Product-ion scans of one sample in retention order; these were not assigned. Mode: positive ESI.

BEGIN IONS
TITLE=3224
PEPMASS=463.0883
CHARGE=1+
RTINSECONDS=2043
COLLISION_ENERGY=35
287.0572 100
END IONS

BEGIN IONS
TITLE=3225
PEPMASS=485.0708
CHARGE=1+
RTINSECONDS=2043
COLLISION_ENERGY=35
309.0419 100
END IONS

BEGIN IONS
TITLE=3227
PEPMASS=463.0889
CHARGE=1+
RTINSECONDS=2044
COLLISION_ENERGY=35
287.0849 100
END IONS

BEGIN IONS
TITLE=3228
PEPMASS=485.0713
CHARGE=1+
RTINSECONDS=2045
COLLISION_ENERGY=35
309.0530 100
END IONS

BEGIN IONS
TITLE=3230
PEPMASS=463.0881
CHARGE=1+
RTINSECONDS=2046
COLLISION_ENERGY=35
287.0779 100
END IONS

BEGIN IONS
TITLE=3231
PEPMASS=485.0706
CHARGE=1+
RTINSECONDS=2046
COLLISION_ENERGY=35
309.0659 100
END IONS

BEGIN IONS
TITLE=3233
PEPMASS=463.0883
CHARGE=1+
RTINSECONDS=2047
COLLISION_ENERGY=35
287.1270 100
END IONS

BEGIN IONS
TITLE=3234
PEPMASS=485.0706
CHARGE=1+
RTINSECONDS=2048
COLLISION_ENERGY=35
309.0352 100
END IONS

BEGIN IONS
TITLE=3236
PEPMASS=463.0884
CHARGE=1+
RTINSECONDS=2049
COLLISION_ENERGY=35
287.0786 100
END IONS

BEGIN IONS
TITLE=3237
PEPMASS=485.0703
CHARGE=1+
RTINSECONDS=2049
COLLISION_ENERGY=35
309.0467 100
END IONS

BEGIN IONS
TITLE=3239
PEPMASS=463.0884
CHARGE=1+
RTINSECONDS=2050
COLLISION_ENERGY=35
287.0844 100
END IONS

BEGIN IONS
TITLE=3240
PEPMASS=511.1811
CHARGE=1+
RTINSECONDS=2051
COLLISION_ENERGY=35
496.2199 100
393.1277 42
391.2891 16
287.1862 16
497.1735 15
478.1662 12
305.1861 11
465.2507 11
375.0764 10
495.3337 9
377.1796 9
408.0796 6
467.4373 6
481.2263 6
END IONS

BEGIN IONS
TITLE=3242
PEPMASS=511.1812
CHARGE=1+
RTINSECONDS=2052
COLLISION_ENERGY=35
496.1767 100
393.1063 38
305.2557 16
497.1786 15
287.1157 13
391.1913 12
478.1992 10
481.2474 9
421.1221 8
375.1780 8
377.2703 6
495.1190 6
465.0386 5
408.1862 5
END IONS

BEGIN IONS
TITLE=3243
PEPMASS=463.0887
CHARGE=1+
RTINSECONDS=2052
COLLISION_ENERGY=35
287.1241 100
END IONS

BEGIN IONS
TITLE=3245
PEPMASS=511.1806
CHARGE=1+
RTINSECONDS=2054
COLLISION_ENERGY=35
496.1996 100
393.1264 43
287.1516 16
497.2587 15
391.1702 13
478.1600 10
481.1440 10
305.2072 10
375.0986 9
377.0758 9
465.1335 8
408.2576 7
495.1586 7
394.1935 6
END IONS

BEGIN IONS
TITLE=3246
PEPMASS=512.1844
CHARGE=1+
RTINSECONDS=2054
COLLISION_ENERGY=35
497.1636 100
394.1136 26
496.1116 16
393.1360 15
392.1396 10
479.1120 9
288.2583 8
482.1480 8
498.2981 7
287.1018 7
378.2097 7
466.1678 6
494.2712 5
409.2108 5
END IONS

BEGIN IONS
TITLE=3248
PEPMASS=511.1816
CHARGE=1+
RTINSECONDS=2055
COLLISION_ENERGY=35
496.1329 100
393.0661 40
497.2196 17
287.1322 15
391.1456 15
305.1140 9
421.0807 9
481.1725 8
495.1096 8
478.2394 8
465.1707 8
377.1907 8
375.1061 7
394.1815 5
END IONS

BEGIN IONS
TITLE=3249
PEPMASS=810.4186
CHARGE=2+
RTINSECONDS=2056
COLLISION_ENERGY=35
736.5854 100
680.0898 58
1164.5135 18
788.1373 18
722.6132 16
1165.5552 10
793.6132 9
665.8937 9
1065.4438 8
666.4976 7
737.4725 7
1221.6134 7
727.7791 5
994.4670 5
END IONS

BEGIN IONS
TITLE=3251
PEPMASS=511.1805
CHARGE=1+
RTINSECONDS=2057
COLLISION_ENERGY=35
496.1743 100
393.0920 36
391.1596 16
497.2371 16
305.2300 14
287.1837 14
377.2182 11
493.2779 11
495.0162 10
375.0802 10
481.2203 10
478.1949 8
465.1914 8
408.1800 8
END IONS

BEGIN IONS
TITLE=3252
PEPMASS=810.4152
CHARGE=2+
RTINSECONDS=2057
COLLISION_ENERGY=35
736.5522 100
680.0296 53
1164.5400 18
788.1187 17
666.0520 13
737.4042 13
722.5869 12
1165.5597 11
793.1787 9
1221.6014 8
1065.4781 6
680.9117 6
727.7285 6
1222.5574 4
END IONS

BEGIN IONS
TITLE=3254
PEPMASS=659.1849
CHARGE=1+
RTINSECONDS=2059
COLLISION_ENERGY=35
507.0580 100
641.3682 39
489.0997 38
479.2216 31
497.2890 27
615.2689 13
447.1532 12
505.1547 12
445.0984 11
446.3605 10
597.1455 9
429.3558 9
623.2361 8
531.2481 8
END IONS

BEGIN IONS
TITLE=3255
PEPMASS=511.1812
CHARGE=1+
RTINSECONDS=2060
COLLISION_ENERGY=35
496.1959 100
393.1155 37
391.1479 22
377.1575 19
287.1526 19
497.2964 15
495.2845 12
305.1392 12
465.1319 11
375.1002 11
493.3676 10
481.1652 9
467.2925 9
478.2176 8
END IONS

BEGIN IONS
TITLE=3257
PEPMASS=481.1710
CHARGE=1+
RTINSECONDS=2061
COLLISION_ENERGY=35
466.1837 100
400.2495 53
363.0858 47
465.3499 39
287.2802 24
361.1398 23
391.0845 22
463.1241 19
378.1592 17
443.2301 15
305.2305 14
384.2043 12
445.3364 12
369.2527 12
END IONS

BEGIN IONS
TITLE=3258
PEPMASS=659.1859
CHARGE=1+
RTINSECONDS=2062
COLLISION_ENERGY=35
507.1675 100
641.0523 90
489.2427 74
505.0593 46
479.4790 45
301.1777 45
445.0572 42
513.3362 35
447.1749 35
459.2712 33
497.2446 32
629.3340 27
627.1402 22
539.2359 20
END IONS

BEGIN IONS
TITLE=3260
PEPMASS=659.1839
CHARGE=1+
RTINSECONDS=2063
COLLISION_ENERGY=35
505.1863 100
641.2138 80
507.2333 55
479.3945 53
497.3579 45
489.1911 44
629.2214 32
301.1837 31
445.1383 28
459.2579 25
447.1190 24
627.3856 24
615.4014 23
531.2805 20
END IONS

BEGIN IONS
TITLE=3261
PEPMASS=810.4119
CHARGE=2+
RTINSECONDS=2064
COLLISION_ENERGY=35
736.5031 100
679.9861 51
1164.5306 20
788.0656 17
722.5256 17
666.0442 15
1065.5088 9
1221.5344 8
1165.5746 8
793.5405 7
727.7862 7
994.3950 5
1222.5729 4
792.8016 4
END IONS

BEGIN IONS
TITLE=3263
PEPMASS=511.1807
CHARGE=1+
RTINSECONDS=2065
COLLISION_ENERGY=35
496.1367 100
393.1960 42
391.1575 26
287.1268 20
497.2046 20
377.1453 14
305.2231 12
478.1704 12
493.1797 11
465.1201 9
481.2296 8
375.0911 8
495.1784 7
421.0721 7
END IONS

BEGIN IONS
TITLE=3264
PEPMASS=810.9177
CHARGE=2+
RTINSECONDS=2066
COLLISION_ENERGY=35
736.5801 100
679.8193 29
680.4279 23
1164.5583 17
788.0753 15
666.0645 15
722.6143 15
659.0547 10
1165.5420 9
1221.5627 7
1065.5020 7
737.4769 6
793.5746 6
994.4929 4
END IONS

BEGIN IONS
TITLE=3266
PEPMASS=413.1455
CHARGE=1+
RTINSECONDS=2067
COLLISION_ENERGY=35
181.0786 100
237.0855 77
395.0987 53
367.1514 8
377.1299 3
END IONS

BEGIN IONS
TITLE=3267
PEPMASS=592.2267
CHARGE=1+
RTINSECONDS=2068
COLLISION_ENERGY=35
573.3950 100
369.2396 50
575.3659 41
429.2614 40
574.2966 38
555.3672 33
517.3243 22
381.2928 19
411.3082 15
367.2131 15
413.1344 13
370.1785 11
556.3934 11
499.3785 10
END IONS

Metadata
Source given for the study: Eucalyptus camaldulensis
MS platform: LTQ-FT (Thermo Fisher Scientific)
This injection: tissue: leaf; isolate: KDRI2022_SE32_EC0001; organism: Eucalyptus camaldulensis
Study: Eucalyptus camaldulensis leaf metabolite analysis
